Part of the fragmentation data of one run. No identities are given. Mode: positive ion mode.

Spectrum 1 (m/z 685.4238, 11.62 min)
226.9531=100
510.3790=89
640.5117=61
682.7669=59
683.7331=56

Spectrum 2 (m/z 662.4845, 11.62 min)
226.9488=57
337.1667=62
362.9279=63
420.3075=79
438.2288=53
438.2649=64
439.2039=100
496.2715=75
550.3737=74
551.3802=52

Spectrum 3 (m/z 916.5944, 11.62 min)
268.1655=10
321.1284=18
332.1853=11
342.1628=13
360.1816=18
854.5670=16
855.5969=11
856.5829=30
914.5940=87
916.6082=100

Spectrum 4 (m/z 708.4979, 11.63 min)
439.2003=23
495.2646=100
496.2663=29
551.3296=51
552.3319=11
553.3260=12
607.3959=23
663.4523=51
664.4542=23
708.5071=53

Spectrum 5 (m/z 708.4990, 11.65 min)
383.1414=11
439.2016=17
440.2054=10
495.2646=100
496.2701=27
551.3302=40
552.3317=20
607.3887=29
663.4531=66
664.4586=33

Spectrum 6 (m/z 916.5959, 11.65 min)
321.1334=24
363.1476=22
378.1940=29
382.1616=20
400.1798=22
418.1964=26
647.4490=38
854.5688=25
856.6019=37
914.5959=100

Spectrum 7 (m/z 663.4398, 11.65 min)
226.9505=26
362.9258=24
439.2046=32
495.2627=82
496.2654=23
551.3325=18
552.3266=26
607.3873=26
661.4532=19
663.4496=100

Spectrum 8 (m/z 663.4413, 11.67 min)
226.9508=22
362.9268=18
439.2036=61
440.2129=18
495.2670=100
496.2678=35
551.3220=21
607.3927=17
608.3976=18
661.4576=12

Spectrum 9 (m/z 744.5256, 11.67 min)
207.1392=14
311.2610=11
473.3087=13
495.2900=36
608.8905=10
632.4125=34
634.4279=12
685.4421=15
742.5188=44
744.5344=100

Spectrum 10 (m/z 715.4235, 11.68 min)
158.9639=9
335.2190=10
384.2019=10
431.9244=9
515.8873=10
591.4186=10
647.4449=100
648.4559=44
649.4640=38
650.4700=11

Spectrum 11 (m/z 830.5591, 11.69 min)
277.1096=16
288.1599=21
295.1170=22
334.1617=18
374.1596=18
658.4246=14
716.4183=16
769.5402=12
770.5533=20
828.5590=100

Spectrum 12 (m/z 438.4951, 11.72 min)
120.9865=7
195.1211=6
234.1559=10
259.1316=7
288.1937=8
371.1729=6
375.3149=10
389.7207=8
426.0856=6
438.5016=100

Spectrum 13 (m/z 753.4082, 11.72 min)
252.0941=13
312.1401=11
495.2899=30
685.4305=64
686.4343=33
687.4438=21
711.3707=12
749.5135=100
750.5177=77
751.5247=30

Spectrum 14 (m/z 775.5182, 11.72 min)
118.1208=9
146.1266=10
226.9521=10
498.2904=10
551.2732=11
664.4029=15
771.5703=11
773.4992=12
773.5817=10
775.5286=100

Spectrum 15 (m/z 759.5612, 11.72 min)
94.0655=54
226.9543=100
495.2665=38
535.3201=56
647.4409=72
649.3929=42
663.4396=47
685.4362=45
687.4540=33
757.5178=42

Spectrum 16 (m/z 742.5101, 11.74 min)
205.0883=42
233.0789=20
251.0916=100
460.2660=16
572.3958=19
575.3557=49
630.3948=43
633.4201=22
635.3813=36
687.4790=60

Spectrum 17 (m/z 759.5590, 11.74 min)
379.7281=27
535.3221=85
551.3206=29
647.4508=100
648.4460=51
727.4910=32
755.5620=30
757.5627=31
757.5948=37
757.6532=31

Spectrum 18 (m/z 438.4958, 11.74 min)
123.0445=5
214.2524=6
215.2487=8
369.9831=7
371.1576=8
373.1575=6
434.2971=5
435.7375=6
436.1739=5
438.4999=100

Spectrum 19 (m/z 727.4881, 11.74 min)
685.4346=100
686.4393=42
687.4413=10

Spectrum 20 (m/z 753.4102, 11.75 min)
146.1131=21
495.2911=31
496.3011=20
685.4346=56
686.4464=24
709.3862=24
749.5134=98
750.5194=100
751.5247=22
753.4136=20

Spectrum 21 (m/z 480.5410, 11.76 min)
172.1671=54
226.9456=63
256.2639=100
256.2986=57
270.3235=58
279.9797=53
424.6917=51
463.4998=56
477.4301=57
478.4309=92

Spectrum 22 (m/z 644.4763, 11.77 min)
195.0620=16
305.1738=16
365.1987=15
391.2811=49
423.1982=40
424.1946=13
535.3224=100
536.3295=40
589.4469=34
601.8856=13

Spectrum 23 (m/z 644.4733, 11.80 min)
158.9626=22
211.0591=63
213.0794=22
423.1948=42
475.3071=39
476.3017=29
477.3150=19
535.3205=100
536.3209=21
640.9528=20

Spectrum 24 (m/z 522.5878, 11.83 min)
146.1171=19
220.2180=23
271.3183=59
330.8424=28
394.4514=21
460.0355=22
461.7660=25
472.7882=19
519.4426=35
520.5740=100

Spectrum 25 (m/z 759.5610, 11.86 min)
226.9508=15
362.9299=8
517.3114=11
535.3204=38
536.3232=13
549.3785=7
647.4485=100
648.4560=41
756.7614=7
757.5612=13

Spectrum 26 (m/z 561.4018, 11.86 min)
158.9646=28
284.9031=29
328.8469=28
449.2881=45
451.2919=34
523.2044=30
557.7123=32
558.5623=46
559.3904=100
559.5181=87

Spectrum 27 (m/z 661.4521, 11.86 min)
184.8896=38
225.0774=43
226.9515=45
437.2138=45
477.3268=27
549.3457=100
550.3402=58
601.4462=36
658.4971=88
659.5067=28

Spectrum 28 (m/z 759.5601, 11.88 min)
158.9654=9
391.2784=14
494.5715=8
535.3231=46
537.3268=8
647.4485=100
648.4540=47
649.4611=14
756.5317=12
757.5903=14

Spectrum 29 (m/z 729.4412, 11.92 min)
225.0794=7
549.3372=12
661.4650=49
662.4660=16
664.4587=5
685.4357=100
686.4390=62
687.4424=24
688.4480=11
727.5018=11

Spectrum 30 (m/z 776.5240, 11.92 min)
177.1647=13
226.9534=18
228.9631=13
305.1744=15
362.9286=19
551.2834=15
663.4153=15
664.4059=13
773.6421=15
776.5345=100

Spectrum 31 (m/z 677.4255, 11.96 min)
226.9516=87
235.1349=61
282.3283=56
316.0983=52
434.3355=54
583.8810=66
608.4249=67
663.4552=100
675.4015=57
675.4611=81

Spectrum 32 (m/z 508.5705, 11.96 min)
158.9660=100
274.2407=61
284.2914=73
303.9736=56
310.3568=67
337.3642=62
341.3569=56
372.1527=53
392.1177=56
506.5172=62

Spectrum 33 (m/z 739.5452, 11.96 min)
226.9509=34
303.2141=23
306.1284=28
362.9283=42
391.2744=35
575.4257=68
576.4373=34
735.5102=23
737.5171=24
739.5558=100

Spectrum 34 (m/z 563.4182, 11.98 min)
158.9646=21
226.9503=50
294.9369=14
362.9239=31
430.9142=37
498.8836=10
560.3773=10
560.5225=38
561.4045=23
563.4253=100

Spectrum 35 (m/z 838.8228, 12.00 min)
226.9516=100
300.1576=30
328.1544=24
346.1637=78
347.1678=24
430.9102=30
566.8914=37
702.8735=38
730.4485=23
782.5492=69

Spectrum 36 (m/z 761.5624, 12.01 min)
226.9506=12
274.1412=7
320.1539=6
423.2072=7
536.3253=8
647.4414=15
648.4566=13
757.5442=34
758.5558=17
759.5717=100

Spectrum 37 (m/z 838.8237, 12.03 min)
158.9651=18
226.9509=100
346.1643=51
362.9251=19
364.1758=19
430.9188=26
566.8930=38
670.4291=17
782.5555=47
783.5740=30

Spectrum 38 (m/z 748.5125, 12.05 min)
233.0818=24
251.0909=82
442.2849=18
575.3452=18
576.3727=18
636.4067=21
688.5138=22
689.5168=18
709.3755=22
748.5228=100

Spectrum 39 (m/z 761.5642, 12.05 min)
226.9494=4
320.1460=5
321.1483=4
647.4451=5
698.5175=4
757.5375=39
758.5403=24
759.5713=100
761.5752=12

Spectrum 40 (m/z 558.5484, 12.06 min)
164.9370=16
226.9563=21
337.1601=44
338.1795=18
420.8719=17
449.2848=100
450.2889=16
555.3676=16
555.4634=16
558.5523=45

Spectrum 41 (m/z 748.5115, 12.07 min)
205.0856=54
226.9500=37
251.0928=100
687.4868=33
688.5020=37
709.3851=45
711.3711=34
745.5301=49
746.5366=40
746.8383=57

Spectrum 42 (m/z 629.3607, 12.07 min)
193.0533=66
226.9569=100
237.9055=63
297.9836=63
358.9535=62
422.9643=58
464.5327=61
496.2949=64
562.5168=75
625.5657=58

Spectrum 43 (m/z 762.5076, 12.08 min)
226.9521=6
265.1058=7
535.3209=20
536.3232=5
647.4463=23
648.4515=16
649.4472=5
758.5427=13
759.5717=100
760.5765=74

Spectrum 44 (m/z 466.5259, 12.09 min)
158.9568=65
177.0880=59
226.9515=100
242.2545=59
335.6971=86
352.2250=59
398.9592=62
430.1442=96
447.8999=61
463.3247=62

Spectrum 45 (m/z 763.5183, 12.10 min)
423.1995=11
509.3102=12
535.3264=14
537.3251=10
647.4545=16
648.4539=14
759.5759=89
760.5814=100
761.5155=16
761.5826=42

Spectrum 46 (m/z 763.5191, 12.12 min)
226.9484=8
495.2936=7
509.3040=15
535.3249=9
647.4489=20
648.4507=13
649.4583=11
759.5714=87
760.5785=100
761.5747=49

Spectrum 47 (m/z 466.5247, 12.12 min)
158.9654=74
200.9474=59
218.8851=67
226.9505=100
249.1482=55
263.1335=68
270.3235=76
418.7000=54
424.0806=49
463.2897=49

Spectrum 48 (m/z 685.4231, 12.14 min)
225.0846=51
226.9540=100
335.2151=66
337.1957=48
362.9336=83
634.1149=36
651.5438=39
667.7836=36
683.4233=45
683.6260=50

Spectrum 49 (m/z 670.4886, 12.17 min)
158.9657=13
226.9493=47
334.1279=10
362.9267=13
428.2451=15
430.9159=12
446.2491=30
447.2568=25
558.3752=100
559.3793=31

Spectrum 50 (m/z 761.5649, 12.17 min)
509.3089=4
535.3212=9
586.3912=4
647.4467=22
648.4512=14
757.5367=15
758.5399=14
759.5704=100

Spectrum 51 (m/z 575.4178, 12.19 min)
207.1714=16
239.0506=15
249.1543=15
333.1678=31
351.1765=54
366.3441=14
374.9268=17
463.3035=100
464.3104=64
573.3964=26

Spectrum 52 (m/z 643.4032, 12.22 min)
351.1725=6
463.3045=12
464.3005=6
497.3751=4
575.4286=100
576.4290=32
577.4351=5
640.9409=6

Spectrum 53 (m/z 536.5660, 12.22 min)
226.0362=85
282.3188=58
284.2944=72
363.7892=56
467.2956=65
493.3603=60
494.8246=65
503.8170=59
521.6584=63
534.5703=100

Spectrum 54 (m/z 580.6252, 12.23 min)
254.2863=5
464.3057=6
465.3149=14
466.3043=7
492.5551=6
493.5438=6
576.4260=14
577.4359=100
578.4379=45
580.6268=10

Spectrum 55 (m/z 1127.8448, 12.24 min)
575.4274=100
576.4296=19
577.4306=11

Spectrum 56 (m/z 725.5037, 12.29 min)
185.1409=32
211.2095=31
285.2350=27
303.1966=26
421.3336=28
497.3104=74
657.7108=28
685.4332=100
686.4300=48
722.4606=31

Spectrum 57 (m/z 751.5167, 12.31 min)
320.1588=14
455.2946=13
495.2917=68
497.3023=23
696.5295=18
709.3740=100
710.3798=87
711.3750=73
712.3793=14
749.5175=25

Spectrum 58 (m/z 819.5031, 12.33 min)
299.0666=7
313.2721=8
342.3032=5
495.2903=14
751.5321=100
752.5361=42
753.5327=24
754.5242=6
773.5300=6
817.5732=10

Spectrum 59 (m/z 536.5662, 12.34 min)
284.2950=71
285.3015=47
320.3308=62
369.3940=46
382.3546=46
424.1991=55
482.5334=70
493.5185=49
533.4452=70
534.5616=100

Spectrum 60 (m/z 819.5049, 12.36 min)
239.2379=6
259.0762=8
495.2927=21
496.2903=5
497.3091=14
751.5296=100
752.5375=67
753.5428=16
773.5081=6
817.5721=11

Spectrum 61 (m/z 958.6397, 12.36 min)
303.1245=31
331.1200=32
349.1289=50
350.1317=41
367.1325=25
388.1698=26
751.5270=100
752.5383=51
899.6290=25
956.6447=93

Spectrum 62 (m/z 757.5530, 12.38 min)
431.2474=25
432.2502=38
515.3815=59
544.3668=24
644.4193=23
645.4365=40
712.3850=100
713.3820=52
753.5339=81
754.5419=41

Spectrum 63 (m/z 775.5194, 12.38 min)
224.0950=60
305.8682=56
311.2591=52
391.2912=82
495.2976=62
523.3227=73
663.4061=78
665.4153=69
719.4978=54
773.3619=100

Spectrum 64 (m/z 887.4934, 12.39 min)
203.0489=8
241.0809=9
475.3332=9
495.2913=22
497.3033=11
751.5301=100
752.5356=48
753.5507=20
775.5519=13
806.6808=8

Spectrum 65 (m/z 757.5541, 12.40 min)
431.2504=37
432.2382=37
645.4406=30
647.4447=53
711.3719=29
712.3833=100
713.3893=37
753.5423=69
754.5388=32
755.5421=23

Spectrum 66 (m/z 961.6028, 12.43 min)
314.1699=10
349.1270=26
898.6194=9
901.5856=12
902.6158=10
903.6051=10
957.6375=9
958.6565=65
959.6608=64
961.6146=100

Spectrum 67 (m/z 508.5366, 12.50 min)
158.9577=50
226.9536=34
256.2628=100
257.2779=28
270.3395=25
284.3002=38
293.9704=27
362.9272=25
506.3029=35
506.5237=39

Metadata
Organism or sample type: Cyanobacteria
Instrument: maXis
Preparation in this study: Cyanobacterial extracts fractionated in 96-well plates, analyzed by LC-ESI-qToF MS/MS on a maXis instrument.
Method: LC-ESI-qToF MS/MS, maXis
Project: Cyanobacteria
Accession: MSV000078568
